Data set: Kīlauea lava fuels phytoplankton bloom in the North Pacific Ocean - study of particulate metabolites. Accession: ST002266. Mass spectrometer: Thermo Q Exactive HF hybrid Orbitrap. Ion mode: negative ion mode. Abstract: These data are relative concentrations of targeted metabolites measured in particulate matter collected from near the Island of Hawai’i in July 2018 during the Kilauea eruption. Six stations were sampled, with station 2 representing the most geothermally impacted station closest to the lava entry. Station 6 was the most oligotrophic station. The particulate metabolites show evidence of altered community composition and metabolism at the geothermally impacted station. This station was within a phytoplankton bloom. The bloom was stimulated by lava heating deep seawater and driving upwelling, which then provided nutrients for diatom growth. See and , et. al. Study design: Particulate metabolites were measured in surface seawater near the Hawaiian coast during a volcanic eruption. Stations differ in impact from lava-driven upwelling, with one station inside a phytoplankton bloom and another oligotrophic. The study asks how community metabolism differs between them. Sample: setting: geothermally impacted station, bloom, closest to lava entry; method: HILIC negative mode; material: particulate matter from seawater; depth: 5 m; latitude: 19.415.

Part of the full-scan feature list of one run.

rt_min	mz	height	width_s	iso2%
12.44	435.0739	8.2e5	7	-
12.44	60.9830	5.9e5	16	-
12.46	389.1266	1.2e6	9	-
12.46	352.1464	4.4e5	11	-
12.49	391.1234	4.0e5	9	-
12.50	353.1498	3.5e6	11	-
12.56	76.9689	5.1e5	121	-
12.66	78.9177	1.6e6	46	-
12.67	132.0293	1.8e6	8	-
12.69	60.9830	5.3e5	15	-
12.75	106.0400	9.7e5	7	-
12.78	61.0006	5.8e5	100	-
12.81	60.9832	5.2e5	7	-
12.91	148.9611	5.0e5	41	-
12.91	60.9829	5.0e5	6	-
12.94	106.0400	8.0e5	4	-
13.06	132.9834	8.2e5	42	-
13.08	121.0434	7.1e6	7	-
13.08	77.0535	7.0e5	7	-
13.08	73.0283	4.2e5	9	-
13.10	117.0183	2.4e6	7	-
13.11	78.9177	1.4e6	47	-
13.14	60.9830	5.9e5	6	-
13.23	171.0155	4.6e5	7	-
13.27	106.0400	1.0e6	7	-
13.28	101.0233	4.7e5	8	-
13.30	145.0134	7.9e5	8	-
13.30	61.0005	5.0e5	19	-
13.44	60.9831	5.8e5	18	-
13.53	60.9831	5.4e5	7	-
13.57	106.0400	8.2e5	5	-
13.62	132.9834	9.0e5	70	-
13.70	165.0187	6.7e5	8	-
13.71	123.9011	1.1e6	68	-
13.74	60.9832	6.2e5	16	-
13.78	106.0400	9.4e5	9	-
13.88	133.0134	6.3e5	10	-
13.98	60.9830	5.9e5	8	-
14.01	106.0400	1.1e6	4	-
14.01	107.0353	4.5e5	6	-
14.16	76.9902	7.2e5	196	-
14.21	116.9275	1.4e6	4	-
14.22	61.0011	5.1e5	5	-
14.29	102.9876	5.3e5	173	-
14.30	106.0400	4.5e5	4	-
14.36	74.9926	4.1e6	210	-
14.39	60.9831	6.5e5	16	-
14.41	90.9702	3.0e6	210	-
14.43	132.9834	8.9e5	14	-
14.43	75.9934	5.9e5	177	-
14.44	61.0006	7.1e5	67	-
14.44	148.9611	6.0e5	92	-
14.52	61.9952	5.5e6	213	-
14.52	171.9907	1.8e6	5	-
14.53	118.9410	6.1e5	5	-
14.53	60.8695	4.4e5	8	-
14.53	61.1147	4.3e5	14	-
14.55	96.9087	5.9e5	5	-
14.55	125.8992	4.8e5	150	-
14.58	532.7695	1.4e6	21	-
14.58	548.7471	9.0e5	22	-
14.58	95.9511	7.7e5	24	-
14.58	227.7339	6.2e5	15	-
14.59	140.9765	2.1e6	6	-
14.59	95.9832	1.4e6	7	-
14.59	114.9352	4.8e5	20	-
14.61	96.9589	2.0e9	24	5
14.61	194.9271	3.2e8	24	9
14.61	314.8649	4.2e7	24	24
14.61	79.9562	1.6e7	20	-
14.61	195.9266	5.7e6	23	-
14.61	332.8380	1.7e6	24	-
14.61	292.8954	1.5e6	14	-
14.61	81.9520	1.1e6	20	-
14.61	318.8577	1.0e6	15	-
14.61	100.9589	8.9e5	18	-
14.61	334.8352	4.2e5	23	-
14.62	97.9583	1.6e7	21	-
14.62	534.7669	7.4e5	21	-
14.62	198.9187	7.2e5	15	-
14.62	198.9270	6.4e5	12	-
14.62	111.9463	5.3e5	10	-
14.65	330.8424	1.2e7	24	-
14.65	176.9164	4.7e6	25	-
14.65	216.9092	1.8e6	26	-
14.65	412.8325	1.2e6	16	-
14.65	428.8096	4.9e5	12	-
14.67	194.2284	3.9e5	14	-
14.68	96.9763	2.5e6	23	-
14.68	178.9122	7.2e5	11	-
14.68	96.8891	6.9e5	9	-
14.70	174.9368	1.7e6	37	-
14.70	96.8699	7.1e5	23	-
14.70	96.9943	4.8e5	12	-
14.73	97.0299	7.3e5	8	-
14.73	510.7997	4.0e5	17	-
14.74	97.2051	2.0e6	17	-
14.74	96.7138	2.0e6	10	-
14.79	227.7307	4.7e5	16	-
14.84	139.0062	4.3e5	29	-
14.85	157.0151	4.9e5	14	-
14.87	337.9066	1.2e6	168	-
14.89	114.9352	5.3e5	14	-
14.90	262.9027	6.2e5	40	-
14.92	96.9771	1.1e6	15	-
14.93	216.8967	5.3e6	42	-
14.95	60.9919	4.3e8	629	-
14.95	96.9417	1.2e6	13	-
14.96	106.0399	2.1e6	8	-
14.96	232.8745	1.8e6	42	-
14.98	236.8837	7.4e5	39	-
14.98	255.2333	6.0e5	378	-
14.99	218.8938	9.7e5	42	-
15.02	217.8973	8.2e5	42	-
15.02	97.0092	4.8e5	20	-
15.02	434.8012	4.5e5	16	-
15.04	96.7137	6.1e5	5	-
15.07	154.9054	3.9e5	35	-
15.09	61.9952	6.2e6	418	-
15.09	123.9011	9.7e5	69	-
15.09	138.9370	8.9e5	30	-
15.09	60.9832	7.0e5	9	-
15.09	103.9979	6.4e5	16	-
15.10	136.9392	7.0e6	40	-
15.10	164.9344	7.9e5	29	-
15.12	60.0080	1.6e6	88	-
15.13	118.9410	5.2e5	33	-
15.13	125.8991	4.9e5	64	-
15.16	137.9399	8.6e5	50	-
15.20	248.9735	3.1e7	92	-
15.20	259.8398	8.9e6	4	-
15.20	196.8850	7.7e6	4	-
15.20	116.9275	7.0e6	4	-
15.20	179.8821	3.0e6	5	-
15.20	152.9168	2.5e6	42	-
15.20	276.8425	1.4e6	8	-
15.20	336.8344	4.0e5	32	-
15.23	60.9831	6.3e5	11	-
15.23	339.9047	6.2e5	151	-
15.23	346.8723	5.4e5	40	-
15.23	61.1147	5.1e5	46	-
15.23	60.8694	4.5e5	5	-
15.24	61.0007	6.6e5	108	-
15.24	348.8700	4.2e5	38	-
15.26	114.9352	4.2e5	9	-
15.26	60.9821	3.9e5	8	-
15.37	61.0011	4.7e5	8	-
15.40	60.9827	5.4e5	10	-
15.42	106.0400	1.0e6	7	-
15.42	107.0352	5.6e5	8	-
15.48	96.9686	4.2e5	58	-
15.51	106.0400	8.5e5	4	-
15.60	212.0749	6.0e7	622	-
15.60	156.0118	4.5e6	571	-
15.60	214.0707	2.7e6	609	-
15.60	80.9640	6.0e5	27	-
15.62	60.9831	5.2e5	8	-
15.67	213.0783	6.4e6	608	-
15.81	60.9832	6.3e5	11	-
15.84	148.9611	4.9e5	42	-
15.97	106.0400	8.1e5	5	-
15.98	240.8709	1.4e6	15	-
16.00	238.8702	1.1e6	13	-
16.00	162.8928	5.2e5	12	-
16.01	237.8713	9.7e5	14	-
16.01	236.8706	6.1e5	14	-
16.01	242.8732	6.0e5	15	-
16.01	239.8715	5.3e5	15	-
16.03	234.8722	8.3e5	13	-
16.08	60.8695	3.9e5	19	-
16.14	60.9832	6.2e5	17	-
16.17	106.0400	4.7e5	5	-
16.25	106.0400	7.2e5	4	-
16.36	60.9831	5.8e5	12	-
16.55	132.9834	1.1e6	68	-
16.56	106.0400	1.8e6	4	-
16.56	107.0353	6.5e5	4	-
16.56	109.0397	5.1e5	5	-
16.56	83.0239	5.0e5	5	-
16.58	194.9055	7.2e5	70	-
16.61	132.9834	1.1e6	5	-
16.61	60.9831	6.0e5	8	-
16.66	117.9277	5.4e5	64	-
16.69	116.9275	4.7e6	66	-
16.89	106.0400	1.0e6	4	-
16.91	132.9834	1.2e6	19	-
16.91	60.8695	3.9e5	7	-
16.96	60.9830	5.7e5	13	-
17.00	94.9795	1.4e6	10	-
17.03	60.9829	5.9e5	5	-
17.06	346.8724	3.9e5	24	-
17.09	61.1147	4.7e5	51	-
17.09	60.8695	4.6e5	21	-
17.13	60.9831	5.6e5	9	-
17.19	94.9795	1.5e6	15	-
17.19	114.9352	4.1e5	11	-
17.22	137.9397	4.6e5	77	-
17.23	76.9902	9.0e5	126	-
17.28	135.9442	1.1e6	246	-
17.37	132.9834	1.3e6	29	-
